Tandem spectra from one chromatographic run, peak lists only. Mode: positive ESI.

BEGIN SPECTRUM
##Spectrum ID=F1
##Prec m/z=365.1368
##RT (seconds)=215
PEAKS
	101.022 | 234
	119.084 | 146
	121.062 | 323
	133.082 | 177
	139.036 | 196
	147.046 | 184
	165.087 | 158
	166.115 | 272
	169.012 | 158
	193.132 | 177
	197.150 | 146
	226.033 | 165
	228.090 | 196
	243.095 | 247
	243.135 | 152
	245.067 | 139
	245.179 | 184
	278.149 | 203
	287.126 | 279
	289.102 | 146
	305.172 | 177
	333.232 | 146
	345.183 | 196
	349.197 | 146
	363.120 | 171
	363.171 | 469
	363.216 | 215
	365.136 | 10000
END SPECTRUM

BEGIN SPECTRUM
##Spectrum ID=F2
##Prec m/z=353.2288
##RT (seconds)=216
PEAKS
	105.051 | 268
	113.960 | 357
	123.038 | 293
	170.945 | 255
	209.066 | 306
	223.116 | 370
	229.073 | 268
	233.086 | 421
	235.174 | 383
	243.114 | 459
	247.173 | 268
	257.148 | 383
	260.210 | 344
	274.099 | 383
	275.121 | 293
	275.926 | 319
	277.088 | 370
	278.875 | 344
	279.212 | 319
	286.930 | 332
	293.208 | 281
	318.209 | 472
	328.186 | 268
	341.161 | 319
	349.205 | 268
	351.177 | 472
	351.220 | 4553
	353.230 | 10000
END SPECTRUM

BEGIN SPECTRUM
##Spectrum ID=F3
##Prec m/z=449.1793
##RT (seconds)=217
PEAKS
	133.064 | 2559
	137.054 | 633
	159.063 | 492
	161.136 | 464
	184.108 | 464
	189.108 | 478
	191.101 | 633
	193.119 | 562
	227.126 | 942
	249.110 | 970
	249.150 | 787
	256.831 | 534
	260.155 | 562
	271.209 | 1251
	277.145 | 689
	285.138 | 520
	287.175 | 450
	370.720 | 464
	371.195 | 562
	395.207 | 492
	429.242 | 1660
	429.294 | 464
	430.251 | 591
	431.246 | 562
	433.252 | 872
	447.231 | 1913
	447.267 | 2898
	449.179 | 10000
END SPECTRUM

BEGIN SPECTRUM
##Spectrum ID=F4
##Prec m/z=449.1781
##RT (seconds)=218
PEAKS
	121.100 | 198
	125.090 | 175
	133.065 | 693
	134.069 | 233
	191.106 | 303
	203.126 | 279
	205.082 | 239
	225.100 | 192
	227.127 | 477
	228.126 | 239
	241.144 | 1060
	245.140 | 314
	259.153 | 594
	261.107 | 227
	333.093 | 670
	334.098 | 407
	348.116 | 192
	349.170 | 204
	365.015 | 210
	391.155 | 204
	411.234 | 454
	429.250 | 745
	430.268 | 215
	446.271 | 181
	447.198 | 244
	447.235 | 565
	447.277 | 698
	449.178 | 10000
END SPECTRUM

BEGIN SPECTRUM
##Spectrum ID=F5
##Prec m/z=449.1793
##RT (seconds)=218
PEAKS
	85.057 | 164
	133.062 | 416
	151.075 | 148
	158.995 | 128
	171.098 | 252
	173.145 | 136
	192.101 | 128
	193.109 | 208
	202.096 | 156
	227.131 | 228
	233.082 | 160
	241.143 | 504
	247.131 | 220
	251.121 | 156
	259.156 | 140
	262.116 | 168
	297.169 | 140
	327.140 | 172
	333.098 | 560
	334.093 | 220
	385.090 | 136
	413.167 | 140
	429.247 | 884
	430.252 | 320
	446.247 | 204
	447.235 | 812
	447.274 | 748
	449.179 | 10000
END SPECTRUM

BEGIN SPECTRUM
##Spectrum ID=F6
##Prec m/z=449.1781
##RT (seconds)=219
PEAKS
	89.055 | 344
	101.057 | 229
	105.031 | 214
	133.058 | 229
	149.058 | 917
	179.070 | 260
	219.216 | 268
	221.118 | 245
	225.114 | 497
	227.127 | 252
	230.171 | 214
	233.091 | 222
	240.058 | 245
	241.143 | 382
	265.048 | 214
	307.152 | 344
	310.167 | 260
	333.105 | 833
	341.100 | 489
	351.212 | 681
	377.108 | 298
	397.269 | 214
	412.237 | 260
	446.218 | 543
	447.166 | 275
	447.233 | 1483
	447.266 | 994
	449.176 | 10000
END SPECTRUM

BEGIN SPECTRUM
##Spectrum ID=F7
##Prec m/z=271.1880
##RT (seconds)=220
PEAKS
	105.035 | 657
	109.102 | 851
	116.057 | 414
	125.093 | 657
	153.089 | 632
	163.112 | 560
	174.990 | 657
	178.031 | 584
	181.057 | 535
	206.089 | 803
	208.160 | 535
	210.128 | 584
	221.118 | 560
	223.129 | 414
	229.080 | 535
	230.109 | 535
	246.977 | 487
	249.100 | 1046
	252.162 | 414
	255.885 | 389
	262.117 | 657
	264.051 | 414
	271.190 | 10000
END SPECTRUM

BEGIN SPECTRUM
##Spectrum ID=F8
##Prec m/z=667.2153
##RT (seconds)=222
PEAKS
	207.100 | 216
	321.170 | 210
	335.184 | 276
	335.227 | 282
	337.105 | 5239
	338.106 | 1415
	351.160 | 312
	351.222 | 312
	353.099 | 10000
	353.231 | 216
	354.104 | 2446
	355.102 | 234
	365.198 | 264
	405.172 | 216
	430.663 | 204
	451.747 | 330
	464.300 | 204
	477.092 | 264
	609.254 | 222
	610.250 | 252
	665.366 | 558
	665.424 | 270
END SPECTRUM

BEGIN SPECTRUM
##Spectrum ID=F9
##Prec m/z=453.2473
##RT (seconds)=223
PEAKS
	127.073 | 876
	133.101 | 876
	145.096 | 876
	149.059 | 740
	163.114 | 1260
	169.103 | 904
	192.103 | 740
	199.144 | 795
	209.107 | 767
	233.068 | 986
	245.135 | 740
	254.116 | 850
	261.115 | 1069
	267.162 | 740
	282.078 | 740
	287.020 | 850
	290.149 | 795
	309.164 | 1178
	348.122 | 959
	349.014 | 876
	370.196 | 767
	389.000 | 795
	419.222 | 904
	425.172 | 904
	450.186 | 1041
	451.210 | 1561
	451.265 | 6602
	453.241 | 10000
END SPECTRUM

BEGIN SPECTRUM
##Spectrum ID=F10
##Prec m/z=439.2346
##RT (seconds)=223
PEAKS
	97.056 | 815
	139.116 | 846
	145.104 | 936
	147.113 | 1329
	161.096 | 1088
	163.073 | 815
	188.931 | 997
	200.052 | 815
	201.129 | 815
	217.073 | 936
	226.129 | 846
	233.148 | 1057
	238.107 | 997
	264.163 | 1541
	285.023 | 906
	313.089 | 876
	317.143 | 1118
	327.147 | 967
	336.186 | 846
	401.276 | 1057
	429.675 | 1329
	436.270 | 2749
	436.739 | 876
	437.173 | 1692
	437.209 | 1934
	437.239 | 2024
	437.289 | 2296
	439.229 | 10000
END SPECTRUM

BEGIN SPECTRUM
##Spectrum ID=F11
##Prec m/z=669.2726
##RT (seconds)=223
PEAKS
	141.091 | 454
	273.047 | 568
	275.172 | 469
	283.157 | 497
	315.670 | 426
	317.183 | 426
	318.083 | 412
	332.209 | 440
	335.225 | 540
	337.105 | 4788
	338.106 | 497
	353.101 | 4844
	353.190 | 952
	354.107 | 1179
	395.195 | 526
	429.155 | 696
	476.730 | 469
	477.223 | 454
	485.252 | 582
	507.161 | 426
	549.274 | 724
	609.256 | 938
	610.260 | 625
	666.370 | 1406
	666.420 | 1151
	667.317 | 1321
	667.431 | 654
	669.272 | 10000
END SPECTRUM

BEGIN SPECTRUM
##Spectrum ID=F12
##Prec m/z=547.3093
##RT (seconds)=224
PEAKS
	97.062 | 1105
	189.110 | 2094
	213.108 | 1976
	227.128 | 1656
	231.125 | 1802
	233.075 | 3604
	245.144 | 1163
	269.192 | 1250
	303.203 | 1250
	310.221 | 1192
	337.103 | 10000
	337.199 | 1047
	338.113 | 3953
	339.106 | 1075
	341.196 | 1395
	355.199 | 1105
	359.209 | 1454
	373.223 | 2966
	374.227 | 1366
	387.201 | 1075
	405.228 | 1279
	415.266 | 1047
	511.294 | 3750
	529.307 | 3169
	530.309 | 2325
	531.318 | 1309
	545.295 | 2820
	545.337 | 4739
END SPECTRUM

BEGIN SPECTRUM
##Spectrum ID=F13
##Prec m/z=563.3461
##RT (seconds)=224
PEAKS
	199.139 | 401
	219.132 | 628
	227.058 | 428
	227.126 | 1818
	245.142 | 468
	251.123 | 521
	261.104 | 454
	263.108 | 575
	279.159 | 628
	281.164 | 468
	293.137 | 1283
	337.108 | 1016
	337.235 | 508
	352.178 | 428
	353.103 | 1564
	361.194 | 615
	420.270 | 441
	445.252 | 548
	505.313 | 842
	506.310 | 468
	525.276 | 602
	525.339 | 454
	544.414 | 481
	545.289 | 628
	560.324 | 615
	561.339 | 6709
	561.402 | 641
	563.354 | 10000
END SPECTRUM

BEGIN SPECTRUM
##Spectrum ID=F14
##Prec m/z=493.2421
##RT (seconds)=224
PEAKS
	125.096 | 539
	147.117 | 466
	169.119 | 453
	188.103 | 453
	194.096 | 502
	196.118 | 490
	206.052 | 429
	207.122 | 392
	250.158 | 380
	258.094 | 551
	270.093 | 404
	281.087 | 392
	285.042 | 368
	287.233 | 429
	327.146 | 368
	328.147 | 429
	335.141 | 368
	363.657 | 368
	378.185 | 429
	389.183 | 368
	448.157 | 392
	474.369 | 392
	490.255 | 564
	490.287 | 674
	490.388 | 392
	491.220 | 895
	491.283 | 1311
	493.244 | 10000
END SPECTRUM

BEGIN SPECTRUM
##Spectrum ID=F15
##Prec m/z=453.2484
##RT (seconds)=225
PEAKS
	149.066 | 687
	163.074 | 961
	164.116 | 663
	167.109 | 847
	183.137 | 732
	189.046 | 618
	189.112 | 984
	203.046 | 641
	227.133 | 687
	241.128 | 755
	259.213 | 663
	262.109 | 801
	263.191 | 663
	268.105 | 847
	291.241 | 938
	324.116 | 938
	349.150 | 687
	380.118 | 847
	419.039 | 641
	423.102 | 641
	423.201 | 847
	435.270 | 687
	437.292 | 687
	450.319 | 663
	451.167 | 1373
	451.235 | 2402
	451.260 | 2974
	453.247 | 10000
END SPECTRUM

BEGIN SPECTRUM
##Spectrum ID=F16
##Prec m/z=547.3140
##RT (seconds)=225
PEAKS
	125.091 | 683
	131.045 | 613
	168.123 | 648
	200.061 | 718
	215.137 | 701
	231.131 | 630
	233.077 | 1681
	245.136 | 1261
	261.136 | 560
	293.176 | 578
	302.163 | 788
	335.178 | 911
	337.105 | 10000
	338.110 | 1296
	341.199 | 963
	347.178 | 630
	355.206 | 683
	359.212 | 928
	373.223 | 823
	387.212 | 1016
	387.253 | 1068
	490.352 | 718
	511.297 | 1086
	529.298 | 1051
	545.275 | 753
	545.346 | 3765
	545.409 | 595
	545.460 | 840
END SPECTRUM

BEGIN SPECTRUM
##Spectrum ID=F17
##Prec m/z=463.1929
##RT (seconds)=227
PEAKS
	137.102 | 179
	146.038 | 216
	194.010 | 216
	227.122 | 166
	277.184 | 216
	283.167 | 160
	284.141 | 216
	293.205 | 228
	297.152 | 173
	298.166 | 185
	302.181 | 160
	307.132 | 197
	336.110 | 197
	347.110 | 253
	348.418 | 197
	382.199 | 166
	387.129 | 191
	397.211 | 210
	402.138 | 203
	420.136 | 173
	445.209 | 302
	447.309 | 203
	460.274 | 277
	460.349 | 173
	461.207 | 388
	461.254 | 833
	461.309 | 296
	463.195 | 10000
END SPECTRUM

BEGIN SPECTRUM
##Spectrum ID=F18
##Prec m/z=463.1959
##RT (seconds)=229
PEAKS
	123.115 | 172
	151.076 | 217
	175.112 | 184
	181.122 | 167
	193.158 | 195
	195.103 | 234
	222.118 | 195
	273.184 | 167
	276.164 | 167
	280.269 | 306
	281.154 | 167
	285.113 | 195
	299.058 | 178
	309.192 | 189
	313.218 | 167
	333.171 | 189
	347.097 | 245
	366.150 | 167
	368.659 | 184
	380.214 | 189
	387.731 | 195
	401.138 | 189
	403.275 | 189
	443.281 | 228
	460.329 | 667
	461.252 | 868
	461.285 | 667
	463.194 | 10000
END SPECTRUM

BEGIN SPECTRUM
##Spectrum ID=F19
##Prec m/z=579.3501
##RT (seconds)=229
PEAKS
	123.037 | 814
	179.065 | 906
	183.138 | 1127
	193.126 | 629
	234.994 | 647
	247.073 | 629
	262.117 | 943
	267.118 | 684
	267.155 | 869
	269.134 | 1053
	279.186 | 721
	320.211 | 684
	321.181 | 721
	337.104 | 6689
	338.102 | 924
	355.211 | 943
	363.217 | 1368
	368.220 | 721
	437.243 | 1423
	438.261 | 629
	443.245 | 869
	461.254 | 998
	463.263 | 1183
	464.277 | 684
	576.348 | 961
	577.261 | 1719
	577.335 | 10000
	579.349 | 7725
END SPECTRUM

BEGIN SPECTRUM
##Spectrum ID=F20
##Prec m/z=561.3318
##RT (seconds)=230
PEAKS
	125.093 | 1459
	171.103 | 2605
	189.113 | 2605
	213.109 | 2656
	227.127 | 4895
	245.137 | 3176
	251.142 | 1198
	337.104 | 1381
	355.211 | 5054
	373.222 | 4036
	383.294 | 3645
	384.210 | 1406
	384.297 | 1354
	387.239 | 4062
	388.241 | 1276
	401.225 | 2344
	415.230 | 2162
	447.271 | 1328
	525.301 | 2551
	526.304 | 1484
	527.316 | 1172
	541.356 | 1719
	543.320 | 9297
	544.315 | 1823
	559.229 | 1198
	559.283 | 1823
	559.324 | 5649
	561.337 | 10000
END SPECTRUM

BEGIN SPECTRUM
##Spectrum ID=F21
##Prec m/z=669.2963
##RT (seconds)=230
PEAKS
	139.110 | 2407
	246.140 | 1711
	286.178 | 1872
	307.157 | 2729
	313.162 | 2567
	346.672 | 1818
	351.212 | 2246
	353.100 | 3048
	353.209 | 2353
	355.222 | 2087
	365.133 | 1872
	366.155 | 2300
	372.246 | 2140
	424.073 | 1765
	429.197 | 1765
	435.054 | 2246
	489.219 | 2140
	535.286 | 2033
	549.230 | 4011
	550.238 | 4118
	604.792 | 1765
	609.253 | 10000
	610.255 | 6473
	631.415 | 2033
	666.313 | 2246
	666.451 | 1818
	667.346 | 4333
	667.378 | 3530
END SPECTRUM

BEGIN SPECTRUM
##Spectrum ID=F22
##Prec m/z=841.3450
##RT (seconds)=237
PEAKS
	159.072 | 160
	177.059 | 175
	217.120 | 296
	227.132 | 184
	279.169 | 320
	334.209 | 223
	339.195 | 199
	381.792 | 165
	395.240 | 184
	409.245 | 175
	527.295 | 243
	531.319 | 180
	594.341 | 194
	601.265 | 432
	602.271 | 301
	613.301 | 170
	661.284 | 471
	721.300 | 311
	781.328 | 1805
	782.324 | 830
	783.332 | 349
	806.909 | 194
	838.425 | 189
	839.336 | 345
	839.410 | 189
	839.462 | 175
	839.506 | 262
	841.346 | 10000
END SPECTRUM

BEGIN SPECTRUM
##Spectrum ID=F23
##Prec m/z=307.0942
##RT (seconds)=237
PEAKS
	123.113 | 535
	125.092 | 632
	149.059 | 851
	163.143 | 657
	167.984 | 560
	171.105 | 657
	180.110 | 632
	189.112 | 681
	191.098 | 584
	207.130 | 584
	209.045 | 730
	219.096 | 779
	221.111 | 2141
	227.062 | 706
	227.122 | 560
	228.063 | 657
	229.141 | 681
	231.105 | 681
	235.086 | 560
	245.068 | 754
	249.066 | 608
	265.012 | 560
	276.177 | 827
	289.116 | 827
	289.180 | 1509
	295.168 | 681
	305.158 | 608
	307.096 | 10000
END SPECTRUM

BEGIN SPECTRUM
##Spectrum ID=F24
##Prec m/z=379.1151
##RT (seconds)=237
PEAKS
	111.077 | 360
	123.035 | 360
	180.961 | 327
	191.082 | 327
	195.121 | 360
	200.147 | 360
	205.081 | 556
	209.108 | 393
	213.077 | 376
	218.151 | 393
	245.055 | 393
	251.180 | 442
	255.172 | 442
	265.126 | 475
	279.152 | 376
	313.200 | 327
	315.027 | 442
	327.267 | 360
	330.148 | 458
	343.229 | 524
	343.258 | 376
	358.240 | 360
	360.194 | 376
	367.174 | 376
	371.080 | 344
	377.168 | 933
	377.218 | 655
	379.115 | 10000
END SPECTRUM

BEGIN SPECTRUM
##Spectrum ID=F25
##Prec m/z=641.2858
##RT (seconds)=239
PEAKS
	111.083 | 298
	123.078 | 417
	227.059 | 745
	227.129 | 994
	245.070 | 1004
	263.081 | 567
	290.986 | 328
	331.186 | 338
	335.209 | 348
	337.099 | 905
	367.195 | 318
	401.213 | 328
	402.149 | 328
	415.233 | 368
	427.283 | 348
	429.246 | 298
	453.181 | 2563
	454.189 | 845
	471.196 | 467
	472.195 | 388
	505.327 | 318
	555.413 | 308
	572.501 | 348
	625.428 | 338
	638.371 | 477
	639.283 | 537
	639.334 | 1829
	641.286 | 10000
END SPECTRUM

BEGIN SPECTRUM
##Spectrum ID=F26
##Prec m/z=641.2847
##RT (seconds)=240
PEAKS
	125.058 | 777
	157.082 | 463
	189.025 | 448
	193.134 | 478
	201.132 | 433
	227.062 | 508
	227.127 | 1989
	263.081 | 956
	272.088 | 433
	286.150 | 523
	325.205 | 852
	337.106 | 1733
	403.203 | 463
	415.259 | 538
	451.226 | 643
	453.181 | 3289
	453.247 | 553
	454.182 | 1869
	454.241 | 553
	472.199 | 523
	495.048 | 478
	508.021 | 448
	557.354 | 792
	569.624 | 523
	593.346 | 553
	595.350 | 448
	639.349 | 2437
	641.282 | 10000
END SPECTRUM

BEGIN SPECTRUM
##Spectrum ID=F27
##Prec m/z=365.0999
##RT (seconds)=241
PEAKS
	81.027 | 361
	134.092 | 348
	139.145 | 374
	151.074 | 387
	151.106 | 490
	163.076 | 361
	171.100 | 322
	180.988 | 1868
	183.100 | 425
	184.121 | 309
	189.059 | 309
	198.125 | 361
	212.087 | 322
	237.053 | 670
	251.049 | 361
	265.155 | 451
	267.016 | 374
	306.197 | 387
	329.169 | 387
	334.096 | 335
	344.114 | 309
	347.123 | 412
	347.203 | 412
	355.118 | 309
	363.176 | 644
	363.215 | 400
	363.252 | 503
	365.101 | 10000
END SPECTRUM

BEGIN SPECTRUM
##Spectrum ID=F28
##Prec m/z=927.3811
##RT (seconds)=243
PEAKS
	85.064 | 215
	124.114 | 188
	268.086 | 177
	269.205 | 172
	323.216 | 193
	329.195 | 172
	369.204 | 172
	389.206 | 177
	425.242 | 284
	439.218 | 198
	441.219 | 204
	485.251 | 311
	551.291 | 193
	567.247 | 327
	613.299 | 327
	627.287 | 236
	672.398 | 231
	687.377 | 204
	747.328 | 332
	784.594 | 182
	807.345 | 740
	808.330 | 381
	809.339 | 198
	867.366 | 1335
	868.359 | 826
	869.432 | 177
	870.333 | 177
	927.382 | 10000
END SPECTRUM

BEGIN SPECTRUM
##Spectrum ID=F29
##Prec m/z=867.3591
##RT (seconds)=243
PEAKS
	216.905 | 641
	222.142 | 563
	277.222 | 583
	293.200 | 563
	305.195 | 621
	325.141 | 563
	369.208 | 621
	389.201 | 718
	399.214 | 563
	401.162 | 893
	453.250 | 796
	486.196 | 563
	551.288 | 1262
	555.284 | 699
	557.304 | 583
	557.347 | 679
	590.494 | 602
	595.272 | 971
	729.313 | 583
	790.239 | 602
	801.255 | 641
	807.333 | 1709
	809.351 | 1204
	863.500 | 1729
	864.597 | 660
	865.386 | 660
	865.456 | 835
	867.361 | 10000
END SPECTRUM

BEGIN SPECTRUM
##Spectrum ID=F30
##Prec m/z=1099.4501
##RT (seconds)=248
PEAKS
	171.064 | 417
	205.123 | 350
	219.117 | 431
	242.155 | 498
	287.081 | 390
	301.096 | 404
	417.224 | 350
	418.239 | 377
	499.254 | 511
	518.815 | 390
	530.741 | 350
	540.040 | 377
	601.302 | 511
	703.761 | 377
	723.363 | 350
	747.241 | 390
	833.402 | 511
	893.417 | 471
	979.422 | 956
	1039.390 | 579
	1039.442 | 700
	1040.428 | 363
	1040.476 | 673
	1041.459 | 390
	1053.706 | 377
	1096.611 | 363
	1097.532 | 552
	1099.453 | 10000
END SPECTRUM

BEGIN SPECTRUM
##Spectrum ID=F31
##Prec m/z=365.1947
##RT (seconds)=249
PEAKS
	95.079 | 1555
	123.044 | 2592
	149.057 | 4147
	152.114 | 2000
	163.075 | 1408
	165.053 | 1704
	172.943 | 2666
	177.091 | 1555
	183.141 | 1926
	184.076 | 2000
	195.100 | 1482
	233.073 | 1408
	241.165 | 1704
	243.223 | 1851
	249.104 | 2444
	254.060 | 1704
	266.141 | 1704
	303.240 | 2000
	323.132 | 2073
	341.140 | 3628
	345.675 | 2148
	346.241 | 1555
	348.246 | 1926
	353.685 | 2370
	359.130 | 1926
	363.216 | 2444
	363.249 | 2222
	365.192 | 10000
END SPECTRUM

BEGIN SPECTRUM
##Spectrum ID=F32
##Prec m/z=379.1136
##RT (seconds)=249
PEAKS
	85.062 | 959
	95.085 | 685
	105.029 | 891
	125.091 | 959
	128.076 | 719
	136.935 | 856
	147.117 | 685
	150.063 | 788
	153.090 | 788
	173.131 | 788
	201.168 | 651
	209.125 | 1165
	218.113 | 993
	222.060 | 1096
	260.874 | 753
	261.224 | 788
	278.157 | 719
	283.200 | 651
	303.141 | 822
	337.093 | 685
	339.211 | 1610
	343.236 | 993
	348.728 | 891
	361.231 | 1506
	377.203 | 1644
	377.254 | 1096
	377.307 | 891
	379.118 | 10000
END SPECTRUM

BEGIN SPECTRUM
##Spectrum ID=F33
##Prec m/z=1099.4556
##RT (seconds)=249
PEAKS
	195.108 | 230
	221.139 | 182
	293.206 | 182
	398.044 | 175
	417.241 | 248
	431.057 | 175
	443.192 | 182
	483.296 | 248
	539.068 | 188
	559.330 | 182
	565.830 | 175
	597.302 | 418
	781.428 | 230
	800.354 | 175
	829.410 | 175
	831.444 | 230
	851.704 | 212
	859.367 | 557
	919.401 | 242
	955.305 | 266
	963.033 | 175
	979.415 | 539
	980.430 | 297
	1039.408 | 508
	1040.441 | 254
	1041.437 | 387
	1096.501 | 224
	1099.453 | 10000
END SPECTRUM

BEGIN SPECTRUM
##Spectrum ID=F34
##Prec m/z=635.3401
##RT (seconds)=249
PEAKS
	149.057 | 1750
	165.088 | 1141
	214.986 | 928
	227.128 | 955
	283.026 | 1247
	305.211 | 1008
	318.301 | 6631
	319.150 | 1035
	319.305 | 1432
	321.115 | 4614
	322.111 | 1035
	323.185 | 1750
	337.107 | 2361
	338.110 | 2307
	343.023 | 1538
	352.197 | 1008
	397.682 | 1061
	413.228 | 1035
	475.235 | 981
	479.250 | 1114
	531.173 | 1247
	555.252 | 1459
	556.243 | 1273
	631.376 | 1114
	633.256 | 1035
	633.365 | 3528
	633.412 | 2281
	635.344 | 10000
END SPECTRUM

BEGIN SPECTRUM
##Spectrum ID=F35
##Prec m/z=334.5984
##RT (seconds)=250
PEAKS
	105.030 | 3778
	106.032 | 257
	149.058 | 10000
	150.062 | 3532
	151.068 | 286
	160.986 | 433
	179.001 | 648
	197.010 | 712
	215.022 | 738
	267.053 | 792
	273.076 | 364
	285.062 | 758
END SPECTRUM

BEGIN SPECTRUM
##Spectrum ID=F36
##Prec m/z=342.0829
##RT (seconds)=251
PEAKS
	105.030 | 8564
	106.032 | 699
	149.058 | 10000
	150.060 | 533
	163.076 | 1295
	182.974 | 515
	194.973 | 269
	196.951 | 298
	212.982 | 618
	220.988 | 1129
	237.006 | 235
	239.000 | 1541
	257.011 | 533
	265.016 | 1641
	266.012 | 467
	267.019 | 750
	281.030 | 364
	283.026 | 7783
	284.029 | 1401
	285.029 | 670
	340.111 | 853
	340.159 | 239
	342.083 | 1783
END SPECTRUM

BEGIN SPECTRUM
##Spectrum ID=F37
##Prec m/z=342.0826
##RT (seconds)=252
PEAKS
	105.030 | 9214
	106.032 | 509
	149.058 | 9702
	150.061 | 1030
	163.074 | 1982
	182.975 | 721
	194.978 | 394
	200.986 | 285
	212.984 | 1073
	220.984 | 806
	239.001 | 2042
	239.992 | 443
	257.010 | 454
	265.013 | 2109
	266.022 | 400
	267.018 | 630
	269.014 | 315
	281.030 | 654
	283.027 | 10000
	284.030 | 1824
	285.022 | 533
	306.045 | 309
	317.008 | 382
	340.028 | 285
	340.112 | 867
	340.250 | 539
	340.353 | 297
	342.087 | 2103
END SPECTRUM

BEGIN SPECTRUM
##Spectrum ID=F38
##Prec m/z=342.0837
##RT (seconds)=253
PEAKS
	99.079 | 449
	100.083 | 449
	105.031 | 8442
	106.033 | 629
	149.058 | 10000
	149.092 | 449
	150.060 | 629
	163.075 | 3054
	182.976 | 554
	200.983 | 599
	201.114 | 464
	212.983 | 1422
	237.005 | 704
	239.001 | 1946
	257.003 | 524
	265.014 | 2515
	267.013 | 644
	267.052 | 554
	276.163 | 494
	281.038 | 869
	282.037 | 659
	283.026 | 8892
	284.028 | 2111
	285.029 | 524
	339.106 | 793
	340.114 | 2725
	340.255 | 853
	342.079 | 1616
END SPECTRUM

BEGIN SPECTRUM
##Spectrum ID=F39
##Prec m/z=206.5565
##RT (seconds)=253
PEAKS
	105.029 | 10000
	121.062 | 745
	136.058 | 602
	150.057 | 717
	160.986 | 974
	162.081 | 802
	179.000 | 2522
	181.108 | 945
	183.977 | 544
	186.045 | 745
	189.124 | 802
	194.963 | 487
	195.049 | 2120
	196.123 | 1748
	197.018 | 1920
	199.044 | 831
	204.059 | 2178
END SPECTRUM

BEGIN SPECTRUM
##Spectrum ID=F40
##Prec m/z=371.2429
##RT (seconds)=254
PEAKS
	83.081 | 569
	109.098 | 501
	123.113 | 889
	125.092 | 1412
	127.106 | 1526
	147.113 | 797
	149.058 | 5830
	149.131 | 615
	155.048 | 592
	171.099 | 1276
	189.116 | 2346
	193.156 | 592
	198.144 | 615
	209.190 | 797
	217.073 | 569
	271.078 | 775
	282.090 | 569
	287.127 | 638
	290.117 | 592
	298.115 | 569
	307.114 | 775
	319.111 | 889
	343.207 | 684
	353.206 | 752
	354.238 | 638
	369.302 | 684
	369.384 | 889
	371.241 | 10000
END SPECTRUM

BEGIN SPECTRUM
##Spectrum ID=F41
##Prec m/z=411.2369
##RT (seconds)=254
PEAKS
	100.043 | 836
	119.084 | 1296
	125.096 | 663
	135.112 | 951
	137.084 | 836
	143.084 | 836
	149.057 | 951
	167.036 | 750
	171.036 | 894
	216.070 | 692
	217.071 | 750
	221.149 | 922
	239.167 | 778
	253.196 | 720
	311.225 | 922
	328.083 | 720
	331.163 | 692
	343.152 | 720
	353.179 | 836
	365.122 | 720
	367.727 | 864
	368.121 | 836
	391.168 | 807
	394.293 | 864
	409.274 | 951
	409.337 | 750
	409.362 | 750
	411.236 | 10000
END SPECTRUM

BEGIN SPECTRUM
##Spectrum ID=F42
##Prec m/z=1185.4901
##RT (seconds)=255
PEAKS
	205.123 | 122
	239.101 | 139
	241.149 | 139
	416.243 | 139
	423.217 | 143
	580.576 | 130
	586.756 | 152
	648.391 | 130
	664.251 | 126
	683.349 | 169
	827.797 | 139
	835.221 | 122
	865.370 | 135
	865.416 | 126
	871.166 | 143
	873.630 | 130
	875.355 | 122
	885.396 | 221
	914.684 | 148
	1005.456 | 161
	1006.455 | 143
	1065.437 | 247
	1066.469 | 382
	1125.474 | 756
	1126.492 | 591
	1173.087 | 126
	1183.448 | 126
	1185.487 | 10000
END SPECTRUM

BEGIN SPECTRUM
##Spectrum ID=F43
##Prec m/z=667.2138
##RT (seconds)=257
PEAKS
	337.105 | 10000
	338.107 | 1962
	339.114 | 323
	339.254 | 352
	351.218 | 343
	353.104 | 1053
	355.220 | 232
	373.229 | 308
	665.332 | 302
	665.380 | 258
END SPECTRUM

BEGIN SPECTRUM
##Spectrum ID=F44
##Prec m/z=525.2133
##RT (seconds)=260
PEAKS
	89.054 | 564
	155.102 | 499
	178.109 | 709
	180.986 | 564
	210.117 | 564
	260.169 | 515
	261.109 | 1337
	270.173 | 499
	305.101 | 660
	328.012 | 499
	329.175 | 499
	385.197 | 757
	403.168 | 531
	406.288 | 564
	409.133 | 1272
	441.279 | 837
	446.672 | 515
	472.348 | 531
	480.690 | 515
	505.310 | 757
	507.377 | 741
	522.308 | 1433
	522.340 | 918
	522.824 | 580
	523.249 | 580
	523.290 | 499
	523.338 | 1143
	525.209 | 10000
END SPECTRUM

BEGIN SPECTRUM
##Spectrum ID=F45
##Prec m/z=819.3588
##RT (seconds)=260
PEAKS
	158.818 | 745
	239.221 | 823
	309.056 | 848
	333.165 | 823
	337.106 | 797
	367.220 | 977
	374.164 | 900
	375.224 | 823
	383.213 | 745
	441.121 | 823
	441.245 | 745
	469.257 | 771
	489.275 | 925
	503.338 | 1131
	505.316 | 3032
	561.311 | 874
	580.715 | 1285
	647.831 | 797
	689.397 | 1260
	699.311 | 1208
	759.336 | 2417
	779.949 | 771
	805.754 | 848
	815.430 | 1234
	816.432 | 1105
	816.491 | 951
	817.471 | 1388
	819.354 | 10000
END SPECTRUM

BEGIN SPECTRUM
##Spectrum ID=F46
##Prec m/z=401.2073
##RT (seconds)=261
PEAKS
	149.055 | 916
	163.071 | 663
	194.190 | 427
	214.998 | 411
	257.157 | 521
	268.159 | 584
	271.076 | 774
	289.160 | 521
	293.190 | 663
	317.081 | 379
	323.127 | 442
	337.130 | 411
	337.698 | 411
	345.142 | 743
	354.165 | 506
	355.156 | 395
	359.228 | 442
	363.142 | 506
	367.005 | 442
	367.999 | 442
	378.208 | 427
	379.104 | 427
	383.275 | 474
	388.184 | 584
	392.220 | 474
	399.266 | 743
	399.303 | 1011
	401.208 | 10000
END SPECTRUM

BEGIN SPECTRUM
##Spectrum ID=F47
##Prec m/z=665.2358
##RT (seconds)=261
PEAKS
	337.105 | 6963
	338.106 | 1033
	339.110 | 210
	349.198 | 210
	351.120 | 10000
	352.126 | 3018
	353.128 | 314
	663.324 | 228
	663.375 | 240
	663.428 | 344
END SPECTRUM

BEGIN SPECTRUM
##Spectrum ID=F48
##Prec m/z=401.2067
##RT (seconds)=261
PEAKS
	105.030 | 764
	111.110 | 1145
	113.092 | 814
	149.055 | 967
	154.930 | 967
	172.093 | 662
	173.118 | 687
	231.132 | 712
	231.171 | 662
	239.160 | 712
	247.215 | 814
	249.160 | 738
	261.114 | 738
	267.155 | 687
	283.171 | 687
	287.118 | 942
	301.154 | 712
	334.098 | 687
	335.227 | 738
	345.138 | 789
	350.181 | 840
	353.183 | 712
	359.135 | 687
	359.996 | 738
	373.266 | 764
	399.070 | 916
	399.300 | 1221
	401.209 | 10000
END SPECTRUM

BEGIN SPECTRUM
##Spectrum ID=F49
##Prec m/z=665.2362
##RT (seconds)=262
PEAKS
	337.105 | 7173
	338.109 | 1373
	351.121 | 10000
	352.126 | 1870
	357.146 | 276
	663.321 | 237
	663.431 | 318
END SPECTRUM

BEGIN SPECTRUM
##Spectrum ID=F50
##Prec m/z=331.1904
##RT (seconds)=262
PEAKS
	97.064 | 542
	119.047 | 686
	119.086 | 415
	120.046 | 303
	121.098 | 431
	125.057 | 510
	138.126 | 399
	148.949 | 271
	149.021 | 479
	149.057 | 10000
	149.190 | 526
	151.074 | 303
	152.152 | 494
	153.049 | 463
	163.072 | 5215
	164.077 | 989
	171.134 | 287
	181.159 | 319
	191.112 | 351
	239.104 | 335
	247.086 | 271
	286.074 | 335
	287.244 | 479
	295.193 | 271
	295.236 | 303
	312.159 | 446
	329.273 | 638
	331.193 | 5151
END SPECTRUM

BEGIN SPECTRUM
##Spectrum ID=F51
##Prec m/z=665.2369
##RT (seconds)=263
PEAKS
	123.026 | 461
	164.076 | 475
	188.099 | 475
	227.110 | 517
	291.730 | 615
	293.213 | 615
	300.162 | 503
	336.680 | 629
	337.106 | 8950
	337.160 | 489
	338.113 | 1774
	349.234 | 978
	351.122 | 10000
	352.127 | 2681
	357.143 | 656
	363.192 | 531
	371.182 | 433
	375.219 | 461
	396.288 | 433
	417.177 | 475
	521.346 | 489
	647.707 | 461
	662.403 | 936
	663.300 | 559
	663.366 | 908
	663.426 | 2192
	663.485 | 615
	665.238 | 489
END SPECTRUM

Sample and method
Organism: Homo sapiens
Instrument: maXis
Sample: material: skin; clinical group: healthy
Dataset: DrugMetabolism
